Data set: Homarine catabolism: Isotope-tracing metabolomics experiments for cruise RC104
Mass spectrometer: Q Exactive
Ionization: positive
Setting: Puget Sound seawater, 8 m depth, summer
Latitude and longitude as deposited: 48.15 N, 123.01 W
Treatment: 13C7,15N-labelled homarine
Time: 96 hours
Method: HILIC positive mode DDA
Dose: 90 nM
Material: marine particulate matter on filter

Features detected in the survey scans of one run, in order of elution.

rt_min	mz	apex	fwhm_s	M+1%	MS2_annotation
1.27	568.296	1.1e6	22	27
1.42	392.191	2.1e5	30	19	C17H30NO9+
1.49	380.279	1.3e5	22	26
1.49	291.195	1.0e5	32	21
1.49	384.295	1.0e5	27	19
1.52	352.248	2.3e5	21	23	C20H34NO4+
1.52	324.217	1.1e5	29	20
1.52	354.263	1.1e5	22	24
1.54	263.164	2.6e5	22	18	C16H23O3+
1.54	247.169	1.2e5	16	21	C16H23O2+
1.54	364.196	8.6e4	31	-
1.57	320.170	8.3e5	28	14	C14H26NO7+
1.57	289.179	1.5e5	32	22
1.57	432.205	9.6e4	15	30
1.57	394.258	9.5e4	28	26
1.59	315.195	1.7e5	29	22
1.59	245.153	1.5e5	35	17
1.59	328.248	9.1e4	16	21
1.59	333.206	8.8e4	32	21	C20H29O4+
1.62	322.186	1.8e5	24	12
1.62	287.149	1.7e5	21	18	C14H23O6+
1.62	396.274	1.7e5	26	-
1.62	350.217	1.7e5	21	16
1.62	234.133	1.2e5	22	-
1.62	468.244	1.2e5	18	26	C20H38NO11+
1.62	300.217	1.1e5	16	-
1.62	309.227	8.9e4	22	19	C15H33O6+
1.62	408.222	8.6e4	34	-
1.62	302.232	8.5e4	16	-
1.64	266.160	5.2e5	18	11	C11H24NO6+
1.64	217.107	3.3e5	22	9	C10H17O5+
1.64	326.232	3.0e5	19	18	C18H32NO4+
1.64	99.044	2.8e5	24	5	C5H7O2+
1.64	298.201	2.8e5	15	17
1.64	249.133	2.5e5	19	12	C11H21O6+
1.64	323.170	1.1e5	18	16
1.64	273.185	9.3e4	38	-	C18H25O2+
1.64	173.081	8.8e4	24	-
1.66	163.133	2.8e5	29	-
1.66	322.149	1.3e5	21	15
1.69	368.243	1.2e5	29	28	C20H34NO5+
1.69	350.181	1.1e5	22	19
1.69	331.190	9.6e4	34	24	C20H27O4+
1.69	271.169	8.6e4	32	-
1.72	240.144	3.4e5	12	10
1.72	223.117	2.1e5	12	8
1.72	384.238	1.3e5	38	-
1.72	229.107	1.1e5	24	-
1.72	412.269	1.1e5	41	-
1.72	380.227	9.9e4	25	19
1.72	197.117	9.7e4	28	-
1.72	261.148	9.0e4	21	20
1.74	338.180	5.2e5	15	15
1.76	99.092	1.9e5	22	-
1.76	279.159	1.2e5	28	17
1.79	314.196	1.2e5	19	-
1.79	181.086	1.2e5	25	-	C10H13O3+
1.79	199.096	1.1e5	25	-
1.79	216.123	1.0e5	22	-
1.79	244.154	1.0e5	22	-
1.81	156.138	1.4e5	23	-
1.84	317.211	2.4e5	23	22
1.84	279.170	9.1e4	19	-
1.86	299.200	2.2e5	34	-	C20H27O2+
1.86	267.144	1.5e5	15	-
1.86	388.254	1.0e5	21	18	C16H34O9 [M+NH4]+
1.89	215.175	5.1e5	18	12
1.89	370.258	4.5e5	25	20
1.89	344.228	4.0e5	18	14	C14H30O8 [M+NH4]+
1.89	398.290	3.4e5	22	22
1.89	284.170	2.5e5	16	13	C11H26NO7+
1.89	328.259	1.5e5	20	21	C17H34N3O3+
1.89	375.214	1.1e5	21	22	C20H32NaO5+
1.89	400.233	9.4e4	39	-
1.91	245.186	1.7e5	18	13
1.91	198.185	1.7e5	32	14	C12H24NO+
1.93	300.201	5.8e5	13	12	C12H26O7 [M+NH4]+
1.93	233.102	8.4e4	18	-
1.96	244.191	2.4e5	13	14	C13H26NO3+
1.96	342.227	2.1e5	28	18
1.96	226.180	2.1e5	15	12	C13H24NO2+
1.96	283.175	1.7e5	16	13
1.96	172.133	1.1e5	33	-
1.96	109.101	9.2e4	41	-	C8H13+
1.96	289.248	9.2e4	13	-
2.03	239.149	7.1e5	15	10
2.03	256.175	4.3e5	16	10
2.03	372.274	1.3e5	20	24
2.06	100.076	9.1e5	22	5
2.10	117.102	1.4e5	20	-
2.10	152.128	8.6e4	19	-
2.15	114.091	2.0e6	21	6	C6H12NO+
2.15	216.159	1.4e5	13	10
2.18	195.123	9.2e6	14	9
2.18	212.149	2.2e6	14	8
2.18	133.086	2.7e5	14	5
2.18	240.180	2.0e5	19	11
2.18	177.112	1.7e5	14	10	C8H17O4+
2.18	89.060	1.4e5	13	-
2.18	302.196	9.0e4	25	-
2.20	340.259	1.7e5	23	17
2.22	386.253	9.9e4	34	23
2.25	243.170	1.4e5	31	-	C12H23N2O3+
2.25	320.243	1.2e5	13	21
2.25	300.165	8.2e4	13	-	C11H26NO8+
2.27	346.258	9.9e4	11	20
2.27	414.284	9.8e4	17	26
2.29	318.227	1.2e5	13	18
2.32	378.158	1.4e5	10	19
2.34	227.175	7.1e5	11	13	C12H23N2O2+
2.34	344.243	4.4e5	8	18
2.34	324.228	1.5e5	11	20	C17H30N3O3+
2.37	202.180	8.8e5	14	12	4-Hydroxy-1-(2-hydroxyethyl)-2,2,6,6-tetramethylpiperidine, C11H23NO2 [M+H]+
2.37	316.211	6.7e5	7	13
2.37	263.164	1.5e5	8	15
2.37	245.153	1.2e5	9	22
2.37	344.254	1.2e5	8	-
2.37	198.149	8.6e4	7	-
2.37	217.154	8.3e4	8	-
2.37	516.211	8.2e4	6	-
2.39	151.096	1.4e6	6	6
2.39	168.123	1.1e6	6	6
2.39	239.139	5.2e5	6	12
2.39	203.139	4.6e5	6	11
2.39	370.170	4.5e5	5	13	C14H28NO10+
2.39	211.144	4.5e5	6	-
2.39	410.202	4.0e5	5	18	C17H32NO10+
2.39	284.134	2.8e5	5	-
2.39	438.233	2.2e5	8	19
2.39	91.055	2.2e5	8	-
2.39	188.128	1.8e5	5	-
2.39	245.138	1.8e5	3	-
2.39	312.165	1.8e5	5	-
2.39	130.086	1.7e5	26	-	C6H12NO2+
2.39	287.160	1.7e5	5	-
2.39	428.212	1.6e5	6	16
2.39	204.123	1.5e5	5	-
2.39	213.112	1.5e5	5	-
2.39	295.165	1.4e5	5	-
2.39	95.086	1.4e5	6	-
2.39	139.075	1.3e5	5	-
2.39	205.122	1.3e5	5	-
2.39	229.154	1.2e5	6	-
2.39	358.222	1.2e5	19	-
2.39	86.061	1.1e5	21	-
2.39	308.206	1.1e5	5	-
2.39	232.154	1.1e5	5	-
2.39	415.157	1.1e5	8	-
2.39	358.207	1.1e5	9	-
2.39	267.107	1.0e5	3	-
2.39	169.086	1.0e5	11	-
2.39	402.248	1.0e5	28	34	C20H36NO7+
2.39	123.081	1.0e5	6	-
2.39	244.154	9.9e4	8	-
2.39	93.070	9.7e4	5	-
2.39	227.127	9.7e4	5	-
2.39	105.070	8.9e4	8	-
2.39	360.238	8.9e4	8	-
2.39	330.191	8.7e4	16	-
2.39	98.097	8.5e4	41	-
2.40	217.107	2.9e6	5	10
2.40	252.144	1.8e6	5	10	C10H22NO6+
2.40	280.175	1.7e6	5	12
2.40	173.081	1.1e6	5	8
2.40	235.117	1.0e6	5	10
2.40	284.170	9.3e5	5	11	C11H26NO7+
2.40	267.144	3.2e5	5	10	C11H23O7+
2.40	231.170	3.1e5	6	13	C11H23N2O3+
2.40	155.070	2.5e5	5	-
2.40	372.249	1.8e5	6	-
2.40	257.099	1.7e5	5	-
2.40	284.196	1.6e5	28	14
2.40	111.044	1.5e5	5	-
2.40	194.117	1.4e5	9	-
2.40	374.217	1.3e5	6	-
2.40	206.139	1.2e5	9	-
2.40	249.133	1.2e5	5	-
2.40	485.333	1.1e5	5	-
2.40	371.265	9.1e4	5	-
2.40	174.112	8.5e4	9	-
2.40	99.044	8.3e4	5	-
2.40	298.149	8.2e4	5	-
2.45	417.173	1.1e5	16	-
2.52	141.051	1.1e5	201	14
2.72	96.045	5.1e5	29	5
2.79	259.147	2.1e5	17	-
2.79	79.022	1.6e5	29	-
2.84	123.055	4.7e5	31	7
2.98	97.040	1.4e5	31	5	C4H5N2O+
3.79	150.112	6.9e5	43	6
3.79	136.062	1.3e5	35	7
3.81	252.109	3.8e5	33	14	Deoxyadenosine, C10H13N5O3 [M+H]+
3.89	139.050	5.4e5	29	6	C6H7N2O2+
3.89	116.071	1.0e5	26	-
3.91	121.040	7.3e5	26	6
4.06	189.123	8.7e4	43	10
4.24	124.039	5.0e6	30	7
4.54	88.076	2.1e5	26	4	C4H10NO+
4.66	154.053	1.3e5	26	6
4.66	115.087	1.0e5	27	-	C5H11N2O+
4.94	268.104	1.1e6	35	12
5.04	141.113	1.0e5	27	7
5.18	136.062	2.4e7	28	7	C5H6N5+
5.18	137.059	1.5e6	28	11
5.18	163.133	1.4e5	8	-
5.27	119.035	1.1e5	28	-
5.32	107.967	9.8e4	62	-
5.46	100.076	1.3e5	24	-
5.58	114.066	3.3e5	22	4
5.65	259.165	1.3e5	51	-	C12H23N2O4+
5.65	139.052	1.2e5	8	-
5.82	144.069	7.3e5	11	-
5.82	100.076	1.3e5	13	-
5.88	154.053	1.7e5	23	-
5.93	339.264	1.4e5	326	-
6.00	138.024	9.7e4	5	-
6.00	64.016	9.0e4	26	-
6.01	136.112	4.9e5	35	-	C9H14N+
6.03	190.102	2.4e5	27	-
6.05	138.084	1.1e5	12	-
6.05	93.058	8.9e4	9	-
6.06	182.081	6.3e5	31	11	C9H12NO3+
6.08	138.024	1.1e5	7	-
6.10	234.077	1.4e5	308	-
6.12	204.128	4.0e5	22	-
6.12	101.083	3.4e5	23	-
6.12	143.072	3.1e5	25	-
6.12	119.060	2.8e5	22	-
6.12	141.059	9.2e4	23	-
6.12	100.079	8.6e4	18	-
6.14	138.055	1.6e8	26	8
6.14	146.075	5.1e7	26	0
6.14	145.072	1.4e7	26	-
6.14	145.078	7.6e6	26	-
6.14	144.069	3.0e6	22	-
6.14	144.075	2.0e6	25	-
6.14	94.066	1.5e6	25	6
6.14	196.108	1.2e6	21	9
6.14	143.065	1.0e6	25	-
6.14	174.022	8.5e5	22	-	C6H8NO3S+
6.14	96.045	1.7e5	23	-
6.16	137.636	2.5e5	18	-
6.16	138.475	2.2e5	15	-
6.16	203.125	1.1e5	21	-
6.19	139.052	1.4e6	25	-
6.19	160.037	1.4e5	12	-
6.19	275.102	1.2e5	11	-
6.21	142.062	3.2e5	26	-
6.21	138.025	1.3e5	9	-
6.22	93.058	1.1e5	16	-
6.23	213.098	9.3e4	31	-
6.27	215.093	2.2e5	5	-
6.30	100.076	1.1e5	20	-
6.37	64.016	1.0e5	33	-
6.39	90.092	6.1e5	20	5
6.42	61.040	1.7e6	16	1
6.42	121.072	2.0e5	14	-
6.58	120.081	5.1e5	28	9	C8H10N+
6.60	166.086	8.1e5	28	11	C9H12NO2+
6.60	136.112	3.9e5	63	-	C9H14N+
6.67	174.136	9.3e4	23	10
6.76	118.123	2.5e5	18	7
6.90	155.081	2.7e5	19	7	C7H11N2O2+
6.90	130.159	2.4e5	33	-
7.02	137.046	9.7e6	24	7
7.02	138.043	4.6e5	16	14
7.05	182.104	9.6e5	25	9
7.05	159.028	3.5e5	26	7
7.10	99.056	1.6e5	18	7
7.10	150.077	9.1e4	20	8
7.12	139.073	1.1e5	21	-
7.17	201.052	8.6e4	35	8	C5H14O6P+
7.21	112.051	7.8e5	35	-	C4H6N3O+
7.21	228.098	1.1e5	21	14
7.24	144.102	3.2e6	21	7
7.24	113.108	2.4e5	30	6
7.26	138.055	1.1e6	6	8
7.26	212.139	3.9e5	21	11
7.26	146.075	3.1e5	6	-
7.28	168.149	1.0e5	23	-
7.31	132.102	1.4e6	32	7	C6H14NO2+
7.33	127.073	3.8e6	19	3
7.33	184.064	1.5e5	21	7
7.33	283.129	1.5e5	25	21
7.35	138.055	5.3e6	6	7
7.35	146.075	1.6e6	6	-
7.35	136.062	4.4e5	6	-
7.35	145.072	4.0e5	7	-
7.35	196.108	3.2e5	6	-
7.35	145.078	2.1e5	10	-
7.40	76.076	5.1e6	18	4
7.40	118.065	4.7e5	8	-
7.42	285.144	1.2e7	23	14	C13H21N2O5+
7.45	286.141	1.4e5	23	12
7.47	194.084	1.5e5	67	-
7.54	157.097	3.0e6	19	7
7.56	111.092	9.5e4	38	-
7.56	87.092	8.6e4	88	-
7.58	160.097	1.2e5	16	-
7.60	152.071	7.0e5	15	8
7.60	106.087	1.7e5	24	7
7.60	130.086	8.7e4	21	-
7.65	119.083	6.9e5	8	-
7.65	118.065	3.8e5	4	-
7.67	162.076	9.3e4	20	-
7.69	138.055	8.1e5	5	-
7.69	146.075	1.9e5	5	-
7.73	118.066	4.4e5	8	-
7.76	118.419	2.6e5	5	-
7.76	118.154	2.0e5	7	-
7.76	118.019	1.6e5	16	-
7.78	118.062	1.8e5	6	-
7.82	118.066	3.8e5	4	-
7.84	64.016	1.0e5	108	-
7.86	118.154	2.1e5	4	-
7.86	118.070	1.9e5	9	-
7.86	118.103	1.6e5	18	-
7.86	118.072	1.2e5	19	-
7.86	118.144	8.4e4	7	-
7.87	118.107	1.1e5	14	-
7.87	118.177	9.0e4	12	-
7.89	204.123	1.1e6	19	-	C9H18NO4+
7.89	235.165	6.5e5	10	12	C10H23N2O4+
7.89	117.756	2.5e5	9	-
7.89	174.112	1.3e5	17	-
7.89	140.068	1.3e5	9	-
7.89	121.094	8.8e4	14	-
7.91	118.086	3.6e8	19	6
7.91	119.083	3.3e6	15	9
7.91	117.755	6.3e5	12	-
7.91	118.419	6.2e5	9	-
7.93	176.139	1.9e6	14	7	C7H18N3O2+
7.95	141.066	6.0e5	18	-
7.95	151.035	9.7e4	20	-
7.97	118.110	3.2e5	9	-
7.97	86.097	1.9e5	19	-
7.97	205.126	1.1e5	18	-
7.97	242.150	9.8e4	18	-
7.99	215.093	2.4e5	103	-
7.99	118.111	2.1e5	6	-
7.99	94.546	1.2e5	40	-
8.01	118.063	2.5e5	15	-
8.01	133.072	1.9e5	15	-
8.01	61.040	1.0e5	15	-
8.03	231.028	1.7e5	21	-
8.06	124.041	3.9e5	21	-
8.06	213.098	1.2e5	99	-
8.06	268.104	1.1e5	15	-
8.08	152.057	2.5e5	18	-
8.08	150.058	2.5e5	16	-	Methionine, C5H11NO2S [M+H]+
8.08	190.107	2.1e5	82	-	C8H16NO4+
8.08	194.084	1.6e5	104	-
8.08	203.139	9.2e4	19	-
8.10	198.076	1.0e6	15	10	C9H12NO4+
8.10	118.066	4.5e5	13	-
8.10	141.031	2.0e5	36	-
8.10	100.076	1.7e5	186	-
8.10	182.081	9.5e4	16	-
8.12	124.041	4.2e5	7	-
8.16	269.088	1.8e5	20	14
8.22	137.046	6.3e5	20	-
8.25	160.097	3.7e5	18	9
8.29	218.139	1.3e5	20	-	C10H20NO4+
8.38	118.065	5.2e5	19	-
8.40	138.055	3.6e7	17	8
8.40	94.066	1.7e5	25	9
8.40	82.014	1.0e5	48	-
8.49	512.224	2.2e5	25	29
8.49	82.014	1.2e5	8	-
8.52	347.144	2.8e5	21	16	C14H23N2O8+
8.54	139.050	1.1e5	4	-
8.61	212.095	1.8e6	227	-	C7H18NO4S+
8.61	118.065	5.5e5	10	-
8.61	301.139	3.7e5	20	13	C13H21N2O6+
8.61	62.061	3.1e5	139	-
8.61	174.112	1.4e5	25	-	C8H16NO3+
8.61	180.044	1.1e5	102	-
8.61	204.087	9.6e4	27	15	C8H14NO5+
8.62	112.051	5.9e5	16	5	C4H6N3O+
8.62	244.093	3.5e5	14	13
8.62	181.031	2.5e5	43	-
8.62	175.108	1.6e5	19	13
8.62	122.006	1.4e5	84	-
8.62	82.014	1.2e5	9	-
8.65	136.112	2.6e5	257	-	C9H14N+
8.65	317.134	1.2e5	19	15	C13H21N2O7+
8.67	143.081	2.3e7	15	7
8.67	97.076	1.1e6	15	6	C5H9N2+
8.67	144.078	2.4e5	15	7
8.68	178.107	1.6e6	19	7	C7H16NO4+
8.71	118.065	5.2e5	5	-
8.76	148.097	1.2e6	29	6	C6H14NO3+
8.76	158.154	1.7e5	34	11
8.76	153.054	1.7e5	8	-
8.76	221.084	1.3e5	16	-
8.78	82.014	1.2e5	12	-
8.82	162.112	1.8e6	20	9	C7H16NO3+
8.82	215.093	2.9e5	128	-
8.84	104.071	2.0e6	48	4
8.84	197.114	1.1e5	25	-
